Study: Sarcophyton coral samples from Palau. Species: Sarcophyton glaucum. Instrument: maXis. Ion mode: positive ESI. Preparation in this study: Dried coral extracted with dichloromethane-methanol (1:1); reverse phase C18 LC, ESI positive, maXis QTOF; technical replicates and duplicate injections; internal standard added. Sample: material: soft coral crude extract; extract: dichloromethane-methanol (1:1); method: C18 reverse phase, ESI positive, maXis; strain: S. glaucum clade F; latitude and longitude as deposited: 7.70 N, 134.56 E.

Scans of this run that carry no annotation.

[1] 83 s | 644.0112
strong (>30%): 325.203 327.218 644.012
medium (5-30%): 341.200 326.206 602.025 339.179 343.212 328.219 341.161 327.184 622.025
weak (<5%): 329.232 340.185

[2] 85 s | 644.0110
strong (>30%): 325.202 327.218 644.008 341.195 602.024 326.206
medium (5-30%): 339.184 328.223 341.162 342.202 343.215 344.220 327.176
weak (<5%): 338.182

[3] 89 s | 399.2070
strong (>30%): 399.206
medium (5-30%): 339.181
weak (<5%): 115.928 340.186 383.175 133.942 397.196 355.178 130.973 359.186 133.074 143.061 281.172

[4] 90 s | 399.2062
strong (>30%): 399.206
medium (5-30%): 339.184
weak (<5%): 340.186 115.929 133.940 341.187 383.179

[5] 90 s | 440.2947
strong (>30%): 399.206
medium (5-30%): 400.208 339.183
weak (<5%): 401.211 159.092 197.112 298.908 281.181 355.141 140.040 144.964 365.181 134.895 265.101

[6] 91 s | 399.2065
strong (>30%): 399.206
medium (5-30%): 339.182
weak (<5%): 340.185

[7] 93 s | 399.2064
strong (>30%): 399.206
medium (5-30%): 339.181
weak (<5%): 340.186 115.930

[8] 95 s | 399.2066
strong (>30%): 399.206
medium (5-30%): 339.182
weak (<5%): 340.187 115.928 133.942 385.188 197.110 311.938 119.054 383.169

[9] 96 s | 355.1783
strong (>30%): 355.178
medium (5-30%): 339.182 337.172 327.184 145.075
weak (<5%): 135.087 353.162 312.184 187.090 109.065 163.087 181.064 232.112 188.892

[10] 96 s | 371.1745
strong (>30%): 371.172
medium (5-30%): 247.916 355.178 353.158 369.191 344.305 313.925 133.073 317.988 369.155 327.182 290.911 355.940 308.972

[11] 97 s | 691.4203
strong (>30%): 357.193 355.177
medium (5-30%): 356.182 358.196 371.175 361.223
weak (<5%): 359.201 339.183 337.169 387.208 372.175 399.205 622.022

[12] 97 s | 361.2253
strong (>30%): 361.226
medium (5-30%): 359.209 145.077 147.089 143.059 119.055 133.071 169.079 159.092 183.093 95.053 197.114 315.111 173.112
